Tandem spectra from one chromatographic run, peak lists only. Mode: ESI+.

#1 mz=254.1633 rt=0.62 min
strong (>30%): 195.113
medium (5-30%): 167.115 125.070 196.114 254.163
weak (<5%): 98.062 168.126 122.094 193.097 234.943 197.120 99.069 154.071

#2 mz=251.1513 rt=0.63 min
strong (>30%): 195.112
medium (5-30%): 167.121 110.072 125.070 178.131 223.147 194.123 83.057 166.057 234.946 193.106 234.134 70.069 198.942 109.059 120.081 179.143
weak (<5%): 165.060 154.067 176.026 209.093 122.094

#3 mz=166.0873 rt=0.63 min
strong (>30%): 120.081 103.054
medium (5-30%): 91.055 104.058 105.043 107.052 77.039 106.045 118.064 95.056 119.064 68.051

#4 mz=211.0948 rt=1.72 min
strong (>30%): 168.068 183.091
medium (5-30%): 196.065 197.063 93.042 142.985 70.064 86.094 181.080 153.080 157.081 179.067 182.082 135.079 81.048 199.078 110.074 162.097 167.052 176.128 142.056 109.080 119.071 83.057 156.084 183.158

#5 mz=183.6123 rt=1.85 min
strong (>30%): 110.072 93.044
medium (5-30%): 83.058 70.064 82.056 84.897 91.054 156.080 162.106 94.065 155.122
weak (<5%): 124.096 86.094

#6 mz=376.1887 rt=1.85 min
strong (>30%): 229.157 239.140 312.191 313.193
medium (5-30%): 125.069 294.180 70.062 129.102 110.074 227.146 314.198 241.150 217.103 181.093 152.078 153.106 182.107 136.078 230.172 199.095 247.131 240.142 333.195 248.179 266.177 167.160 193.151 212.125 267.158 279.133 310.185 163.081 169.135 295.155 341.071 160.091

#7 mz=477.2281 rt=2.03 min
strong (>30%): 229.155 151.063 237.118 214.051 378.126 230.161 150.055
medium (5-30%): 168.066 157.097 138.051 281.080 210.119 249.092 188.039 312.198 158.098 129.066 217.113 205.070 74.059 202.085 124.040 379.129 143.115 437.217 176.027 263.067 185.093 299.160 152.065 231.092 106.033 169.069 198.126 233.120 247.107

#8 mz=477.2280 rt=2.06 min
strong (>30%): 229.155 249.091
medium (5-30%): 151.063 237.120 378.127 157.100 230.163 150.054 214.053 168.065 217.108 238.121 102.054 152.057 263.067 188.033 213.085 351.091 233.114 379.132 235.068 348.214 221.106 412.101 101.074 112.076 215.142 281.082 175.106 241.101 267.119 187.079 312.178
weak (<5%): 338.132 376.177 136.074

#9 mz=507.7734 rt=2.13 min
strong (>30%): 217.118 314.173 363.171 266.128 474.210 315.168 328.180 345.172 209.095
medium (5-30%): 346.155 337.186 213.123 446.222 473.221 491.235 364.189 475.202 199.108 236.118 155.092 448.263 191.080 235.124 267.123 110.068 276.142 318.150 249.099 294.120 339.210 183.150 115.085 456.187 83.057 198.126 288.139

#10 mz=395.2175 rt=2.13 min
strong (>30%): 266.126 110.072 155.093 217.118
medium (5-30%): 249.102 314.174 267.133 327.160 70.066 221.105 346.152 156.090 229.158 248.112 239.135 300.150 195.120 364.176 345.173 302.161 211.154 222.111 270.814 218.120 363.184 235.137 176.085 340.204 351.114 257.207 102.054 186.120 141.101 152.931 190.070 111.069

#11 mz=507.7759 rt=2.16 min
strong (>30%): 217.119 314.172 474.210 363.178 266.128
medium (5-30%): 155.091 473.226 191.081 491.237 249.099 345.166 181.095 237.121 346.154 300.146 110.069 199.107 446.211 267.124 218.123 328.683 315.171 235.124 209.093 475.221 476.250 223.118 70.067 296.158 302.159 364.174 166.058 272.138 318.160 208.105 322.177

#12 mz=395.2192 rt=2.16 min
strong (>30%): 110.073 266.126 155.093 217.118 249.098
medium (5-30%): 156.092 123.054 363.174 166.058 120.079 314.166 223.155 221.106 211.137 181.100 203.091 183.140 267.126 245.126 328.141 339.196 116.075 296.157 345.165 70.066 248.109 334.173 226.133 213.122 235.125 208.114 244.159 182.090 250.103 238.131 83.063

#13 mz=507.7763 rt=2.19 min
strong (>30%): 217.119 314.171 266.125 474.212 345.169 155.091
medium (5-30%): 191.083 363.177 110.072 346.152 235.120 237.118 491.239 181.097 208.109 473.230 246.125 249.102 300.147 446.216 70.067 315.174 180.115 218.125 328.166 199.109 475.215 295.151 296.161 263.135 209.094 476.250 448.265 364.183 286.145 267.129

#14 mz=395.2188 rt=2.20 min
strong (>30%): 266.121 155.093 110.071 249.098 217.118
medium (5-30%): 328.146 235.124 363.185 323.172 213.085 245.116 70.066 300.150 86.094 221.102 267.129 346.148 178.133 322.169 393.197 208.113 165.098 210.081 157.129 125.071 199.110 72.046 209.100 215.119 332.846 133.064 227.123 104.047 176.084 207.119 155.154

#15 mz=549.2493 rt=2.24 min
strong (>30%): 244.131
medium (5-30%): 183.149 211.143 70.064 147.075 215.135 227.103 292.203 229.153 245.133
weak (<5%): 233.127 303.120 343.204 440.247 155.085 307.106 140.066 130.055 249.111 241.086 101.067 182.102 201.125 284.107 320.349 243.139 308.191 198.132 212.110 331.139 361.426 142.087 187.074 205.058 214.129 216.130

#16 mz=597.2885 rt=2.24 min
strong (>30%): 229.158 244.131
medium (5-30%): 227.106 341.183 181.099 327.167 211.136 203.078 147.078 126.075 226.119 333.206 167.080 308.179 380.142 86.100 225.095 212.101 213.095 291.112 180.104 245.128 382.179 442.685 485.264 371.173 216.126 247.136 280.125 302.125 343.202 350.220 131.072 157.097 217.126 586.151

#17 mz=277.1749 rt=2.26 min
strong (>30%): 70.064 183.149 211.145 86.096 169.132 147.078
medium (5-30%): 227.105 84.045 244.131 130.050 151.126 194.138 137.076 153.144 264.211 181.135 115.088 72.084 213.151 184.151 228.103 198.130 167.158 87.103 197.130 250.111 101.079 124.082 148.075 195.123 212.143 98.061 157.097 83.058 165.140 245.139

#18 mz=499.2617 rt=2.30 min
strong (>30%): 346.152 217.120 474.209 191.083 314.178 363.178
medium (5-30%): 296.160 86.098 110.070 446.219 347.150 209.091 199.105 70.064 475.195 213.132 198.117 195.114 328.129 462.810 157.129 364.186 366.154 388.181 171.105 306.190 129.073 239.115 116.044 331.115 394.669 240.171 266.129 181.099 272.138 289.092

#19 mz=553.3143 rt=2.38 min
strong (>30%): 230.114 229.154 244.130 245.113 212.103 213.114 325.182
medium (5-30%): 136.074 211.144 183.150 197.126 169.098 308.151 166.082 195.078 309.142 267.131 344.182 440.251 233.129 326.191 376.163 196.081 264.133 147.079 382.120 343.168 161.077 307.184 283.143 430.379 184.109 188.074 226.129 259.030 315.167

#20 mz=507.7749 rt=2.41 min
strong (>30%): 314.173 217.119 474.213 346.155
medium (5-30%): 266.125 363.175 110.073 70.064 328.681 191.077 155.097 327.150 328.180 300.140 345.170 101.069 473.221 295.156 208.102 267.129 296.158 183.149 180.109 249.103 235.120 476.262 153.099 195.114 364.180 237.116 196.121 229.154 315.175 310.158 246.121 181.103

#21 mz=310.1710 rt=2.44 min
strong (>30%): 244.167 147.113 120.082 217.132 130.085
medium (5-30%): 226.162 84.081 70.066 300.170 245.159 104.055 125.071 227.144 209.125 120.006 148.114 246.166 134.059 71.060 180.032 218.136 83.069 129.096 297.058 98.063 202.129 153.128 157.097 192.107 118.065 150.122 276.095 303.197 152.073
weak (<5%): 121.083 181.103

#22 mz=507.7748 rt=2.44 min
strong (>30%): 217.118 314.170
medium (5-30%): 213.125 266.125 155.092 346.147 328.684 181.098 243.124 473.223 474.217 208.103 491.238 407.226 363.184 197.131 165.106 110.072 191.082 446.208 374.162 351.210 218.117 248.107 235.118 408.210 227.113 170.040 364.187 180.143 200.114 310.174 315.183 141.063 102.058 140.141

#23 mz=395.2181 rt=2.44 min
strong (>30%): 110.073 217.121 266.126 155.093 235.114
medium (5-30%): 249.099 70.064 339.201 120.075 296.151 267.127 300.147 164.097 181.092 127.039 257.115 111.076 130.052 178.130 207.113 268.136 222.092 250.147 139.102 228.069 335.203 176.085 184.117 386.168 101.110 182.082 191.057 195.134 159.077 169.084 186.138

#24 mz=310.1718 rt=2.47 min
strong (>30%): 244.168 147.113 217.136 70.066 120.082
medium (5-30%): 104.051 226.155 130.087 300.178 245.139 129.103 218.141 121.085 84.080 209.132 115.085 255.107
weak (<5%): 125.076 228.125 175.104 301.177 246.168 227.143 74.029 155.114 164.092 153.086 201.104 181.114 176.069 254.139 271.035 131.087 199.136 132.071 135.094

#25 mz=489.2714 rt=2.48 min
strong (>30%): 211.144 233.130 261.125 183.148 279.136 136.077 116.070
medium (5-30%): 376.191 263.137 245.125 212.150 70.064 280.140 374.202 201.125 137.080 86.094 217.132 234.128 98.060 262.125 167.164 229.122 130.052 171.069
weak (<5%): 244.163 377.197 246.125 489.272 317.241 213.147 126.049 413.063 239.135 148.060 215.091

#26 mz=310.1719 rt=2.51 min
strong (>30%): 244.166 120.082 70.065 217.137 147.116 104.053
medium (5-30%): 226.157 130.087 84.082 129.102 218.140 121.086 125.070 245.149 209.135 124.074 103.059 300.170 304.175 227.134
weak (<5%): 153.105 255.117 172.099 82.062 246.141 116.065 69.968 84.013 131.085 228.106 148.122 128.068 69.059 138.134 203.119 201.109

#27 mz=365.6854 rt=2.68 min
strong (>30%): 167.081 244.168 147.113
medium (5-30%): 217.134 120.082 226.157 130.095 129.102 227.153 104.055 139.087 84.045 245.159 346.152 122.057 264.143 257.094 102.054 159.077 70.069 116.065 188.117 94.071 168.092 199.148 254.149 155.122 183.150 216.082 357.245 220.083 251.079 110.101 246.181 195.078 333.102

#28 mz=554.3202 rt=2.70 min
strong (>30%): 326.204 229.153
medium (5-30%): 552.276 230.159 213.122 439.194 129.102 344.186 360.187 244.164 440.190 201.121 263.135 239.135 217.133 211.138 343.127 362.173 228.135 168.109 292.130 200.150 391.182 385.104 212.125 195.100 327.212 183.169 208.100 290.014 529.826 86.094 202.120 296.103
weak (<5%): 233.092 337.233

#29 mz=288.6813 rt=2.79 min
strong (>30%): 110.072 223.159 251.151 178.134
medium (5-30%): 202.112 224.153 122.067 116.072 86.094 83.063 234.125 149.104 166.057 155.090 111.073 117.070 153.104 112.076 148.083 70.059 233.138 121.041 145.050 270.217 142.064 206.127 124.118 140.088 146.073 248.139 181.111 93.054 253.296
weak (<5%): 184.126 221.143 252.151

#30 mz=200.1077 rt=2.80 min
strong (>30%): 200.107 184.075 159.068 185.082
medium (5-30%): 172.079 173.080 168.082 174.971 188.065 170.065 154.070 77.042 145.058 183.065 162.065 173.868
weak (<5%): 130.067 132.052 160.055

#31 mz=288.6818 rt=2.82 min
strong (>30%): 110.072 223.153 178.135
medium (5-30%): 251.151 70.064 111.078 179.137 116.074 95.061 206.126 93.048 224.158
weak (<5%): 180.140 81.047 194.118 71.060 166.057 145.050 199.096 132.044 99.037 84.077 86.094 156.073 173.071 138.078 172.116 190.134 181.106 103.057 164.092 210.091 106.052 285.193 157.105 166.123

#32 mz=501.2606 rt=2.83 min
strong (>30%): 230.115 229.099 183.142
medium (5-30%): 184.076 217.134 233.125 155.080 252.136 188.065 213.094 245.123 240.167 70.064 156.079 337.220 136.074 329.186 86.091 234.129 187.113 219.072 218.149 400.669 112.083 239.037 133.057 209.131 256.155 301.196 226.148 378.825 120.080 211.145 227.107 244.179 255.095

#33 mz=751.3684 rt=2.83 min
strong (>30%): 489.233 263.137 261.123 197.127 209.090 233.128 360.203
medium (5-30%): 169.136 374.169 262.129 229.156 170.136 217.133 461.245 327.172 326.178 372.156 490.233 392.192 471.227 298.195 462.221 181.097 735.390 129.109 264.159 249.124 439.165 472.196 166.090 167.094 239.126 223.148 293.127 136.078 184.161

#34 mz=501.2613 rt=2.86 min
strong (>30%): 230.115 155.082
medium (5-30%): 337.221 183.150 213.086 261.120 245.129 136.076 70.065 233.129 217.130 240.169 252.135 204.138 301.190 399.201 231.117 408.189 365.219 120.078 338.224 415.191 224.139 390.186 268.164 329.184 156.084 476.257
weak (<5%): 366.222 229.095 302.177 246.133 127.084 262.121 133.063 387.203

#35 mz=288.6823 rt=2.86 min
strong (>30%): 110.072 223.155 178.133
medium (5-30%): 116.072 251.150 86.098 70.066 93.041 179.138
weak (<5%): 111.072 83.063 81.043 202.102 95.060 183.147 224.154 136.093 207.124 99.050 221.162 233.141 206.132

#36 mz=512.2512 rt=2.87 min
strong (>30%): 136.075 217.136 261.119 147.047 230.112 430.236 502.257 233.133 120.082
medium (5-30%): 245.128 229.150 373.223 506.270 70.065 439.191 359.213 218.136 302.164 338.228 394.681 405.210 183.155 204.145 287.134 360.213 503.270 231.109 404.165 407.176 133.064 163.081 205.128 252.132 137.072 289.146 116.068

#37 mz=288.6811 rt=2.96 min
strong (>30%): 110.072 223.155 178.133 116.072
medium (5-30%): 95.058 86.095 206.127 224.167 251.154 122.067 159.069 94.046 158.062 123.055 147.076 165.049 187.052 124.125 99.044 136.091 179.147 154.155 234.115 237.138 87.096 93.047 143.053 189.115 233.141 193.146 270.190
weak (<5%): 155.098 91.097 117.070 222.159 235.072

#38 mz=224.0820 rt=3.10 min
strong (>30%): 179.060 207.057
medium (5-30%): 224.081 181.078 180.061 197.074
weak (<5%): 178.045 182.078 196.088 198.065 153.051 125.035 172.058 114.948 152.047 115.058

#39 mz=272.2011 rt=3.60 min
strong (>30%): 272.200 270.185 184.072 172.076
medium (5-30%): 159.070 185.080 160.074 198.090 158.057 166.057 186.086 238.091 174.053 202.102 203.000 228.126 168.076 173.092 188.073 119.085 130.066 145.050
weak (<5%): 214.119 227.165 269.829 175.067

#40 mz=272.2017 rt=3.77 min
strong (>30%): 272.201 159.068 270.185
medium (5-30%): 184.075 172.074 185.082 186.087 168.076 198.088 162.057
weak (<5%): 160.072 173.079 175.064 188.069 130.067 176.069 91.048 257.186 171.072 166.065 174.095 251.180 142.825 205.058 92.054 145.050 238.121

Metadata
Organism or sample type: Pseudomonas aeruginosa
Acquired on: microTOF LC
Extract: ethyl acetate/methanol
Genotype: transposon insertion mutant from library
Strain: PA14
Dataset: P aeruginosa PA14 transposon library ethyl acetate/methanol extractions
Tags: proteomics
